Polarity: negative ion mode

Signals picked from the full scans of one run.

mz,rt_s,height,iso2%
812.289,230,2.6e1,-
810.178,230,2.5e1,-
311.104,230,1.0e1,-
527.034,230,2.9e1,-
113.024,230,1.9e1,-
183.018,230,1.8e1,-
1155.323,230,1.5e1,-
863.114,231,2.8e1,-
193.051,231,2.1e1,-
515.070,231,2.0e1,-
838.112,231,7.4e0,-
923.096,231,4.5e1,-
970.076,231,3.3e1,-
237.077,231,3.1e1,-
305.976,231,2.4e1,-
520.012,231,1.6e1,-
539.035,231,1.3e1,-
630.962,231,1.1e1,-
581.187,232,3.9e1,-
439.031,232,3.4e1,-
647.967,232,1.4e1,-
594.156,233,2.8e1,-
115.920,233,1.2e1,-
183.013,233,2.0e1,-
102.950,234,1.6e1,-
103.920,234,1.5e1,-
502.036,234,2.8e1,-
338.079,235,1.3e1,-
547.029,235,4.4e1,-
711.110,235,4.2e1,-
547.991,235,3.9e1,-
571.977,235,2.5e1,-
503.034,235,1.8e1,-
526.037,235,1.6e1,-
994.109,235,1.5e1,-
954.121,235,1.4e1,-
565.035,235,1.2e1,-
527.058,236,3.0e1,-
331.016,236,1.5e1,-
152.896,236,2.5e1,-
102.945,236,1.1e1,-
341.100,237,3.9e1,-
916.106,238,2.5e1,-
549.078,238,2.5e1,-
537.007,238,2.7e1,-
523.191,238,2.1e1,-
401.093,238,1.5e1,-
436.072,238,1.0e1,-
423.074,238,9.2e0,-
137.007,239,4.4e1,-
607.159,239,4.2e1,-
769.210,239,4.2e1,-
295.081,239,3.7e1,-
473.090,239,3.0e1,-
221.076,239,2.9e1,-
179.068,239,2.8e1,-
372.038,239,1.7e1,-
630.033,239,1.7e1,-
427.089,239,4.3e1,-
121.029,239,1.8e1,-
806.123,239,1.4e1,-
635.148,240,8.1e0,-
117.929,240,7.1e0,-
115.923,241,1.2e1,-
101.025,241,1.6e1,-
112.985,241,6.3e0,-
161.046,242,3.9e1,-
205.118,242,2.6e1,-
605.096,242,1.9e1,-
650.094,243,4.3e1,-
427.103,243,1.2e1,-
116.929,244,3.7e1,-
787.226,244,1.1e1,-
490.136,245,2.7e1,-
102.951,245,1.6e1,-
701.220,245,5.1e0,-
812.159,245,3.0e0,-
231.070,246,1.1e1,-
174.882,246,6.1e0,-
103.916,246,1.0e1,-
756.202,247,4.4e1,-
134.865,247,6.1e0,-
357.154,247,6.1e0,-
162.978,248,1.1e1,-
450.074,248,6.1e0,-
102.947,248,1.7e1,-
103.920,248,1.1e1,-
118.994,248,8.1e0,-
551.174,249,3.4e1,-
593.155,249,2.5e1,-
223.060,249,2.0e1,-
973.333,249,4.1e0,-
162.983,250,1.6e1,-
1344.383,250,5.1e0,-
146.889,250,4.1e0,-
425.020,250,7.1e0,-
772.190,250,3.0e0,-
467.997,251,2.0e1,-
207.029,251,1.8e1,-
568.141,251,5.1e0,-
404.093,251,1.3e1,-
533.170,252,3.7e1,-
585.211,252,1.7e1,-
112.988,252,6.1e0,-
579.205,252,1.4e1,-
1076.381,252,5.1e0,-
551.179,253,3.9e1,-
747.247,253,2.6e1,-
739.197,253,2.5e1,-
149.023,253,1.4e1,-
163.041,253,1.2e1,-
206.968,253,1.7e1,-
146.942,253,1.3e1,-
783.296,254,1.5e1,-
117.929,255,7.1e0,-
813.342,255,4.1e0,-
565.049,255,6.1e0,-
160.039,256,3.9e1,-
161.043,256,2.2e1,-
115.917,256,1.4e1,-
696.154,257,3.8e1,-
915.280,257,3.4e1,-
101.024,257,2.8e1,-
460.131,257,1.8e1,-
610.144,257,1.5e1,-
380.044,257,1.9e1,-
113.027,257,1.3e1,-
418.050,258,1.4e1,-
872.296,258,1.2e1,-
665.219,258,5.1e0,-
431.189,258,2.2e1,-
183.015,259,1.9e1,-
1359.342,259,1.5e1,-
193.050,259,9.1e0,-
267.090,260,3.2e1,-
178.979,260,8.1e0,-
518.163,260,3.2e1,-
115.922,260,1.0e1,-
145.929,260,6.0e0,-
902.267,260,5.1e0,-
173.872,261,8.8e0,-
943.344,262,3.9e1,-
441.283,262,3.2e1,-
755.227,262,3.7e1,-
591.174,262,3.6e1,-
112.988,262,8.1e0,-
877.300,262,5.1e0,-
102.948,263,2.2e1,-
763.269,263,9.5e0,-
945.330,263,9.1e0,-
427.105,263,4.1e0,-
477.159,263,8.1e0,-
117.929,263,7.1e0,-
218.864,264,6.1e0,-
611.195,264,2.6e1,-
103.921,264,1.1e1,-
989.307,265,8.4e0,-
115.923,266,1.4e1,-
575.107,266,8.1e0,-
119.004,266,5.2e0,-
419.134,266,4.2e1,-
739.208,266,3.9e1,-
777.261,266,2.1e1,-
583.203,266,5.1e0,-
427.193,267,1.9e1,-
101.940,267,6.1e0,-
851.234,267,1.6e1,-
145.934,267,1.2e1,-
846.302,267,7.1e0,-
829.300,268,4.1e1,-
799.342,268,2.7e1,-
464.190,268,1.0e1,-
633.257,268,4.3e1,-
828.293,268,3.5e1,-
162.988,270,9.1e0,-
532.981,270,3.2e1,-
495.061,270,2.6e1,-
358.017,270,2.0e1,-
283.992,271,4.4e1,-
578.987,271,3.9e1,-
332.008,271,2.7e1,-
463.042,271,2.7e1,-
345.916,271,2.6e1,-
154.054,271,2.0e1,-
445.034,271,4.2e1,-
957.138,271,4.2e1,-
561.021,271,1.2e1,-
336.998,271,6.1e0,-
152.898,272,3.4e1,-
571.988,272,1.6e1,-
290.981,272,1.4e1,-
565.027,272,1.0e1,-
547.005,272,4.6e1,-
739.206,272,3.9e1,-
223.997,272,1.3e1,-
103.917,273,6.1e0,-
100.932,273,6.1e0,-
137.008,274,4.4e1,-
777.247,274,1.4e1,-
502.124,274,1.2e1,-
162.978,276,6.1e0,-
1155.306,277,3.9e1,-
630.053,277,3.1e1,-
959.373,278,2.9e1,-
830.171,278,5.1e0,-
566.205,279,4.2e1,-
102.950,279,2.1e1,-
427.201,280,3.0e1,-
618.112,280,3.0e1,-
634.285,280,1.3e1,-
103.920,280,1.2e1,-
419.134,282,2.3e1,-
957.323,282,5.4e0,-
798.309,282,8.1e0,-
190.924,282,7.1e0,-
978.291,283,1.0e1,-
717.265,283,4.0e1,-
857.313,283,5.1e0,-
137.007,284,3.7e1,-
447.055,284,1.5e1,-
779.287,284,9.4e0,-
307.178,284,4.1e0,-
183.013,285,1.5e1,-
176.839,285,5.1e0,-
103.920,286,1.1e1,-
145.930,286,6.3e0,-
207.010,286,4.1e1,-
616.085,287,1.2e1,-
534.172,287,2.3e1,-
793.249,287,8.1e0,-
779.273,287,6.1e0,-
807.266,288,1.0e1,-
101.020,288,7.1e0,-
560.050,288,7.1e0,-
387.165,288,4.2e1,-
595.209,288,4.0e1,-
102.947,288,1.9e1,-
431.192,288,1.0e1,-
754.248,289,2.4e1,-
115.921,289,1.8e1,-
441.050,289,1.6e1,-
579.170,289,6.1e0,-
117.930,289,6.1e0,-
793.289,290,6.1e0,-
183.017,291,1.4e1,-
565.195,292,4.6e1,-
593.189,292,1.5e1,-
118.988,292,8.9e0,-
933.299,293,1.1e1,-
1805.236,293,2.1e1,-
511.187,293,1.9e1,-
747.048,294,3.8e1,-
151.040,294,2.2e1,-
859.015,294,1.4e1,-
193.049,294,4.6e1,-
807.313,294,4.4e1,-
402.131,294,3.4e1,-
1094.127,294,2.7e1,-
751.060,294,1.7e1,-
781.043,294,1.3e1,-
762.050,294,1.3e1,-
749.062,295,4.3e1,-
739.062,295,3.8e1,-
480.008,295,3.1e1,-
1465.153,295,2.5e1,-
135.044,295,2.4e1,-
727.112,295,2.2e1,-
620.154,295,1.5e1,-
428.970,295,1.3e1,-
761.025,295,1.2e1,-
152.041,295,1.1e1,-
767.056,295,1.0e1,-
137.010,295,3.9e1,-
342.104,295,3.3e1,-
823.291,295,3.2e1,-
433.120,295,2.6e1,-
766.029,295,2.3e1,-
153.056,295,1.6e1,-
848.992,296,2.3e1,-
579.145,296,2.3e1,-
769.030,296,2.1e1,-
831.989,296,1.9e1,-
532.174,297,2.3e1,-
590.979,297,3.6e1,-
653.173,297,1.7e1,-
465.011,297,1.5e1,-
885.041,298,3.9e1,-
1170.216,298,3.4e1,-
115.920,298,1.7e1,-
263.067,298,9.1e0,-
392.993,298,4.4e1,-
465.935,298,4.0e1,-
147.043,298,2.0e1,-
183.013,298,1.4e1,-
1172.234,298,1.2e1,-
187.941,299,4.5e1,-
716.040,299,3.3e1,-
699.114,299,2.4e1,-
348.997,299,2.1e1,-
489.945,299,2.0e1,-
116.011,299,1.6e1,-
549.128,299,1.1e1,-
227.941,299,1.0e1,-
711.135,299,3.5e1,-
349.004,299,3.5e1,-
231.934,299,2.7e1,-
203.073,299,1.9e1,-
206.096,299,1.7e1,-
619.066,299,1.5e1,-
135.045,299,1.2e1,-
366.003,299,9.1e0,-
392.987,300,4.0e1,-
1126.065,300,2.5e1,-
740.057,300,1.5e1,-
729.237,301,2.0e1,-
117.926,301,1.1e1,-
845.250,302,9.1e0,-
469.199,302,1.7e1,-
681.266,302,4.1e0,-
447.098,303,2.8e1,-
161.042,303,6.1e0,-
389.126,304,3.6e1,-
753.213,304,2.6e1,-
493.059,304,2.4e1,-
635.191,304,1.7e1,-
723.153,304,1.3e1,-
173.871,304,9.7e0,-
505.132,305,1.3e1,-
807.274,305,3.7e1,-
146.938,305,1.4e1,-
795.255,306,1.8e1,-
533.109,306,1.1e1,-
179.065,306,9.1e0,-
207.031,306,3.4e1,-
784.164,306,9.1e0,-
119.049,307,1.8e1,-
427.191,308,3.6e1,-
615.191,308,1.4e1,-
823.259,308,1.1e1,-
134.985,308,9.4e0,-
100.935,308,7.1e0,-
125.870,308,5.1e0,-
592.175,309,9.8e0,-
535.301,310,2.5e1,-
537.337,310,1.9e1,-
387.159,311,1.3e1,-
103.919,311,1.1e1,-
679.149,311,2.6e1,-
103.925,311,9.1e0,-
515.150,312,1.5e1,-
115.922,312,1.5e1,-
468.028,312,1.3e1,-
454.192,312,1.3e1,-
585.202,312,1.0e1,-
504.165,312,4.1e0,-
353.106,312,2.9e1,-
371.114,312,2.0e1,-
673.202,312,8.7e0,-
533.148,313,3.2e1,-
115.008,313,6.1e0,-
753.243,314,1.3e1,-
427.114,314,3.5e1,-
701.074,314,8.1e0,-
577.143,315,1.8e1,-
763.270,315,1.7e1,-
715.248,315,8.1e0,-
121.029,315,2.3e1,-
418.104,315,1.3e1,-
207.029,315,6.1e0,-
517.138,316,1.5e1,-
776.238,316,1.2e1,-
578.010,316,1.9e1,-
537.321,316,1.5e1,-
118.996,316,8.1e0,-
585.221,316,6.9e0,-
533.008,317,3.0e1,-
559.026,317,2.4e1,-
152.897,317,1.9e1,-
847.242,317,7.1e0,-
706.960,317,7.1e0,-
414.092,317,2.6e1,-
133.012,317,1.7e1,-
546.037,317,1.1e1,-
385.156,318,2.6e1,-
137.009,318,4.2e1,-
577.003,318,4.2e1,-
481.084,318,3.3e1,-
100.932,318,1.2e1,-
484.085,319,1.0e1,-
183.020,319,1.0e1,-
419.135,319,4.6e1,-
745.288,319,2.2e1,-
781.300,320,3.3e1,-
678.132,320,2.8e1,-
759.254,320,2.4e1,-
590.236,320,1.2e1,-
822.299,321,3.7e1,-
439.158,321,3.1e1,-
533.097,321,1.4e1,-
134.989,321,1.2e1,-
